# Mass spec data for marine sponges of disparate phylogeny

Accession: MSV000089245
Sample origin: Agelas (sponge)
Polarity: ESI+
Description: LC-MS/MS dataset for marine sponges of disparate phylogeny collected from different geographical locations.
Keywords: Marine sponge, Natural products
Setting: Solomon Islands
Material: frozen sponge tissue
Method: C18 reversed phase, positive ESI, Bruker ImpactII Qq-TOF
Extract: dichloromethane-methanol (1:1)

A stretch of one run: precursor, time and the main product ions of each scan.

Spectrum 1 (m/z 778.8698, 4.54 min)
(328.8922; 5)
(330.8899; 7)
(387.9408; 39)
(388.9431; 6)
(389.9384; 100)
(390.9411; 11)
(391.9364; 39)

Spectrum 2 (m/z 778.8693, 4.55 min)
(330.8897; 9)
(387.9400; 42)
(388.9426; 5)
(389.9379; 100)
(390.9412; 13)
(391.9361; 38)
(392.9393; 5)

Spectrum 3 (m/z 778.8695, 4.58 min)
(330.8902; 8)
(387.9399; 41)
(388.9432; 6)
(389.9380; 100)
(390.9406; 12)
(391.9363; 40)
(392.9390; 5)

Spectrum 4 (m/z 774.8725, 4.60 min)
(328.8925; 8)
(330.8900; 8)
(387.9405; 92)
(388.9438; 11)
(389.9383; 100)
(390.9418; 8)
(391.9365; 19)

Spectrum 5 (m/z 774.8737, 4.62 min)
(328.8918; 9)
(330.8899; 8)
(387.9405; 98)
(388.9424; 11)
(389.9381; 100)
(390.9408; 10)
(391.9361; 19)

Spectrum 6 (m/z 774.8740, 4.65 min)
(328.8913; 8)
(330.8889; 8)
(387.9396; 98)
(388.9427; 11)
(389.9376; 100)
(390.9397; 10)
(391.9357; 17)

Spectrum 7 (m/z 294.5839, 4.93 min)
(94.0290; 100)
(95.0323; 6)
(111.0554; 4)
(146.0712; 5)
(161.0828; 6)
(171.9394; 23)
(173.9368; 28)
(175.0977; 8)
(185.0826; 9)
(188.9649; 5)
(197.0814; 11)
(214.1091; 13)
(227.1045; 6)
(239.1047; 7)
(244.1302; 6)
(256.1304; 10)
(273.1573; 14)

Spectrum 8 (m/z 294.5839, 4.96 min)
(94.0291; 100)
(95.0322; 6)
(122.0713; 4)
(146.0711; 5)
(155.0630; 4)
(171.9396; 31)
(173.9374; 38)
(175.0991; 8)
(185.0818; 6)
(197.0820; 9)
(214.1086; 10)
(227.1057; 4)
(239.1048; 7)
(244.1305; 6)
(256.1305; 10)
(273.1574; 16)

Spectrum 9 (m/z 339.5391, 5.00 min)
(122.0708; 6)
(143.0820; 5)
(143.9442; 8)
(145.9418; 9)
(171.9390; 100)
(173.9370; 80)
(187.9338; 6)
(188.9656; 10)
(190.9640; 7)
(226.1079; 11)
(227.0930; 5)
(237.0604; 5)
(244.1190; 7)
(268.1304; 5)
(285.0539; 12)
(286.0530; 7)
(325.0166; 6)
(326.0157; 7)

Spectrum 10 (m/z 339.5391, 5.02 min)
(122.0710; 6)
(134.0703; 5)
(143.9441; 8)
(145.9424; 8)
(171.9389; 100)
(172.9424; 6)
(173.9367; 85)
(174.9404; 5)
(188.9656; 8)
(190.9630; 5)
(226.1082; 11)
(237.0613; 5)
(238.0583; 6)
(244.1197; 7)
(268.1302; 5)
(285.0527; 12)
(286.0530; 5)
(326.0161; 6)

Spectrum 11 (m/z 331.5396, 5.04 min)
(110.0712; 7)
(134.0714; 18)
(143.9440; 8)
(145.9420; 7)
(171.9390; 100)
(172.9421; 5)
(173.9370; 87)
(175.0979; 7)
(188.9657; 8)
(190.9633; 7)
(213.1126; 6)
(222.0498; 5)
(228.0504; 10)
(229.0494; 10)
(255.1352; 12)
(267.1354; 8)
(284.1615; 9)
(317.0278; 7)

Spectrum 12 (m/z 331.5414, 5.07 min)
(110.0716; 7)
(128.0711; 8)
(134.0712; 27)
(143.9443; 10)
(145.9423; 8)
(171.9391; 100)
(173.9370; 89)
(175.0977; 9)
(188.9655; 9)
(190.9635; 8)
(213.1134; 9)
(225.1135; 7)
(228.0504; 14)
(229.0497; 13)
(255.1354; 17)
(267.1353; 12)
(284.1616; 11)
(317.0284; 12)

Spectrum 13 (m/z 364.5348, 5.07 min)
(96.0559; 9)
(112.0507; 29)
(143.9446; 8)
(145.9428; 8)
(150.0775; 8)
(171.9392; 100)
(173.9372; 99)
(175.0613; 14)
(175.0980; 13)
(176.0567; 20)
(184.0906; 24)
(188.9652; 22)
(190.9634; 23)
(193.0831; 40)
(197.0804; 9)
(227.1036; 18)
(278.0693; 9)
(279.0692; 10)

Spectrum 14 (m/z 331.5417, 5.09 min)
(110.0714; 8)
(128.0712; 7)
(134.0710; 29)
(143.9443; 11)
(145.9423; 9)
(171.9390; 100)
(173.9370; 91)
(175.0976; 10)
(188.9655; 9)
(190.9634; 8)
(213.1133; 11)
(225.1134; 8)
(228.0500; 13)
(229.0492; 13)
(255.1351; 20)
(267.1351; 13)
(284.1613; 11)
(317.0282; 11)

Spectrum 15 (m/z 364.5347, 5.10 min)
(112.0507; 46)
(133.0395; 8)
(146.0712; 7)
(150.0774; 7)
(171.9390; 97)
(173.9370; 100)
(175.0615; 17)
(175.0975; 15)
(176.0575; 15)
(184.0905; 13)
(188.9653; 17)
(189.9317; 7)
(190.9641; 14)
(193.0831; 31)
(197.0818; 11)
(227.1037; 17)
(239.1039; 13)
(256.1312; 9)

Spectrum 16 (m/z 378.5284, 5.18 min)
(94.0290; 6)
(112.0506; 92)
(113.0461; 28)
(143.9451; 6)
(145.9424; 8)
(150.0766; 6)
(160.0871; 8)
(161.0833; 7)
(171.9391; 100)
(173.9370; 96)
(175.0977; 10)
(176.0567; 13)
(188.9659; 7)
(189.1134; 8)
(190.9631; 8)
(193.0832; 36)
(207.0544; 6)
(242.1140; 7)

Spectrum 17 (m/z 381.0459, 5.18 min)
(112.0507; 100)
(113.0467; 34)
(134.0709; 5)
(143.9448; 5)
(145.9420; 5)
(148.0864; 5)
(150.0784; 6)
(160.0866; 12)
(171.9391; 64)
(173.9369; 70)
(174.9405; 4)
(175.0973; 8)
(176.0561; 10)
(190.1092; 5)
(193.0833; 36)
(212.0903; 5)
(242.1152; 5)
(381.0451; 5)

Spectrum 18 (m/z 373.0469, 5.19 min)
(112.0505; 100)
(113.0476; 9)
(116.0711; 4)
(134.0710; 4)
(143.9440; 5)
(145.9423; 5)
(171.9392; 64)
(173.0821; 6)
(173.9369; 68)
(174.9410; 4)
(175.0975; 5)
(185.0820; 5)
(197.0823; 5)
(243.0992; 11)
(256.1295; 4)
(373.0492; 4)

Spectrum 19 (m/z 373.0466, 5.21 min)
(112.0504; 100)
(113.0481; 4)
(122.0707; 4)
(143.9442; 5)
(145.9425; 6)
(160.0870; 5)
(171.9389; 76)
(172.9420; 5)
(173.9366; 78)
(174.9399; 4)
(215.0930; 6)
(243.0992; 5)
(257.1139; 5)
(287.0775; 4)

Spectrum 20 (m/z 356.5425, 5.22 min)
(112.0508; 8)
(143.9439; 8)
(145.9424; 6)
(161.0811; 4)
(171.9388; 100)
(172.9421; 6)
(173.9367; 94)
(174.9403; 4)
(188.9651; 11)
(190.9636; 9)
(227.1035; 7)
(251.8470; 6)
(269.1257; 4)
(324.0230; 7)

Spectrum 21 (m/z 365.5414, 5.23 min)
(112.0505; 100)
(113.0531; 4)
(122.0711; 5)
(146.0711; 5)
(148.0865; 5)
(171.9388; 38)
(173.9370; 39)
(175.0975; 6)
(176.0567; 4)
(187.0976; 5)
(188.9651; 4)
(190.9635; 4)
(193.0828; 7)
(199.0976; 8)
(229.1193; 14)
(241.1191; 12)

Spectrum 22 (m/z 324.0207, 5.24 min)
(143.9438; 10)
(145.9419; 7)
(171.9387; 100)
(172.9421; 5)
(173.9366; 79)
(188.9655; 6)
(190.9635; 4)
(243.1344; 6)
(269.1249; 19)

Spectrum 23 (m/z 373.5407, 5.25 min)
(112.0504; 100)
(122.0710; 4)
(143.9439; 5)
(145.9423; 5)
(171.9388; 60)
(173.9367; 64)
(187.0971; 5)
(215.0926; 9)
(257.1139; 7)
(287.0746; 9)
(288.0734; 10)
(291.1666; 5)
(300.0648; 5)
(301.0634; 5)

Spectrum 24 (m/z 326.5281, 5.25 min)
(143.9439; 10)
(145.9419; 9)
(171.9387; 95)
(172.9417; 5)
(173.9367; 100)
(174.9399; 6)
(175.0973; 4)
(188.9657; 5)
(190.9634; 6)
(214.1082; 5)
(241.1187; 4)
(256.1303; 5)
(269.1252; 9)
(273.1566; 5)

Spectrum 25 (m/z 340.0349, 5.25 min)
(143.9440; 9)
(145.9419; 8)
(171.9388; 100)
(172.9421; 5)
(173.9368; 89)
(174.9398; 4)
(188.9653; 5)
(190.9635; 4)
(201.0768; 13)
(213.0770; 5)
(230.1032; 10)
(239.0576; 4)

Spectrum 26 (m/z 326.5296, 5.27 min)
(143.9438; 11)
(145.9418; 9)
(171.9386; 99)
(172.9419; 5)
(173.9365; 100)
(174.9401; 5)
(175.0973; 4)
(185.0814; 4)
(188.9652; 7)
(190.9632; 7)
(197.0815; 5)
(214.1078; 7)
(227.1031; 4)
(229.1185; 4)
(241.1187; 5)
(244.1298; 4)
(256.1301; 7)
(273.1564; 8)

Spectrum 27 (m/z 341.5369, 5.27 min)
(99.0665; 4)
(143.9438; 9)
(145.9417; 9)
(171.9386; 100)
(172.9419; 6)
(173.9366; 99)
(174.9399; 5)
(188.9652; 4)
(190.9631; 4)
(201.0765; 20)
(213.0766; 7)
(230.1031; 15)
(239.0580; 5)
(240.0573; 5)

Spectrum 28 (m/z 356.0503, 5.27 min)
(143.9437; 8)
(145.9418; 7)
(171.9386; 100)
(172.9417; 5)
(173.9366; 95)
(188.9650; 12)
(190.9632; 13)
(210.0766; 5)
(227.1031; 12)
(230.0448; 6)
(240.0986; 6)
(252.0985; 6)
(257.1246; 6)
(269.1248; 9)
(286.1513; 6)
(323.0241; 6)
(324.0233; 15)
(325.0226; 8)

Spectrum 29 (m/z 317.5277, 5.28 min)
(143.9438; 10)
(145.9419; 10)
(171.9385; 100)
(172.9418; 5)
(173.9365; 96)
(174.9397; 5)
(187.0971; 6)
(229.1189; 8)
(232.0686; 5)
(233.0672; 6)
(273.1564; 9)
(275.1722; 4)
(292.1989; 9)

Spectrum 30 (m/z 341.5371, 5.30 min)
(99.0665; 5)
(143.9438; 10)
(145.9417; 9)
(171.9385; 98)
(172.9417; 6)
(173.9365; 100)
(174.9398; 5)
(201.0764; 22)
(213.0765; 8)
(230.1030; 16)
(239.0578; 5)
(240.0572; 5)
